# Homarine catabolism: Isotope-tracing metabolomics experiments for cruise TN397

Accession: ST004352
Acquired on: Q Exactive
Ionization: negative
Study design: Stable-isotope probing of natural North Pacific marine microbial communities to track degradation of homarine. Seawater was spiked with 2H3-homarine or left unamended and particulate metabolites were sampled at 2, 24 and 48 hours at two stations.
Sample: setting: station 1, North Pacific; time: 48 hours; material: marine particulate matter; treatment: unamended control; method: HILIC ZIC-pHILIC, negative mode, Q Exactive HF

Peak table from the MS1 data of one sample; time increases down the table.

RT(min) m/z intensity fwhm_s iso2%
2.47 179.0569 8.1e4 5 -
2.47 126.0300 6.5e4 8 -
2.47 159.0304 5.0e4 5 -
2.49 61.0175 5.0e5 4 -
2.50 239.1400 5.6e4 10 -
2.50 176.0825 5.3e4 5 -
2.52 154.9978 1.0e5 10 -
2.53 120.0193 1.6e5 10 -
2.53 164.0459 1.1e5 13 -
2.53 117.0448 8.2e4 66 -
2.53 149.0825 8.0e4 29 -
2.53 132.0194 5.5e4 7 -
2.55 151.0393 5.9e4 15 -
2.55 111.0078 5.8e4 5 -
2.55 114.9348 5.5e4 8 -
2.61 238.8918 5.3e4 5 -
2.61 78.9178 4.3e4 9 -
2.62 61.0020 2.0e5 9 -
2.62 93.0194 6.6e4 36 -
2.62 93.0003 5.1e4 13 -
2.64 150.0665 3.9e5 27 -
2.64 149.0461 2.3e5 42 -
2.64 94.0400 1.3e5 9 -
2.64 83.0433 7.4e4 18 -
2.64 199.1701 7.1e4 26 -
2.64 228.0891 6.1e4 15 -
2.64 137.0711 5.7e4 10 -
2.64 336.3278 5.5e4 27 -
2.65 119.0241 1.9e5 8 -
2.65 160.0510 1.7e5 9 -
2.65 201.0890 6.9e4 19 -
2.65 151.0506 6.1e4 18 -
2.65 103.0291 5.4e4 9 -
2.65 211.0736 5.4e4 16 -
2.65 221.1548 4.8e4 14 -
2.67 114.9351 1.3e5 5 -
2.67 61.0036 1.0e5 8 -
2.67 96.0444 6.9e4 21 -
2.68 213.0894 8.9e4 18 -
2.68 126.0300 4.1e4 5 -
2.70 127.0027 5.0e4 5 -
2.70 112.0142 4.4e4 9 -
2.70 132.0387 4.0e4 8 -
2.71 114.9352 3.0e5 8 -
2.71 209.0454 7.1e4 16 -
2.71 134.0463 6.3e4 10 -
2.71 95.9751 3.9e4 6 -
2.73 122.0350 4.1e5 8 -
2.73 339.9045 6.5e4 7 -
2.73 157.0115 6.1e4 12 -
2.73 176.0936 6.0e4 12 -
2.73 180.0776 3.7e4 7 -
2.74 337.9066 1.2e5 10 -
2.74 213.0737 1.1e5 7 -
2.74 117.0548 5.4e4 17 -
2.74 116.0343 5.0e4 21 -
2.74 127.0391 4.7e4 7 -
2.76 238.8915 5.6e4 4 -
2.78 116.9335 1.5e5 12 -
2.78 146.0464 8.1e4 31 -
2.78 110.0237 6.9e4 23 -
2.79 88.0393 7.7e4 65 -
2.79 189.0890 5.3e4 21 -
2.79 152.0823 5.3e4 8 -
2.79 108.0446 4.7e4 11 -
2.79 119.0434 4.3e4 6 -
2.81 187.0733 6.0e4 31 -
2.81 97.0088 5.8e4 5 -
2.81 123.0302 5.1e4 7 -
2.82 61.0270 1.1e5 53 -
2.82 336.8594 4.9e4 7 -
2.82 124.0589 4.6e4 9 -
2.82 112.9846 4.4e4 8 -
2.84 61.0175 4.5e5 4 -
2.84 137.9397 1.9e5 55 -
2.84 91.0390 5.8e4 11 -
2.87 115.0044 3.8e4 11 -
2.88 137.0711 8.2e4 36 -
2.88 212.1329 3.7e4 7 -
2.90 61.0359 1.1e5 18 -
2.90 214.0807 9.3e4 31 -
2.91 146.0545 1.0e5 60 -
2.91 68.0243 9.0e4 19 -
2.91 203.0935 7.9e4 43 -
2.91 243.1000 5.9e4 6 -
2.91 211.0735 5.1e4 18 -
2.91 137.0540 4.0e4 5 -
2.95 213.0737 9.7e4 7 -
2.96 169.0514 6.2e4 27 -
2.98 133.9909 6.9e4 17 -
2.98 95.9750 4.7e4 21 -
2.98 187.0983 4.2e4 9 -
3.02 61.0361 1.1e5 57 -
3.02 112.0142 5.4e4 11 -
3.02 126.0299 5.2e4 11 -
3.04 119.0605 1.7e5 33 -
3.04 133.0591 1.2e5 30 -
3.04 117.0198 1.1e5 14 -
3.04 199.0736 7.8e4 31 -
3.04 229.0846 6.8e4 5 -
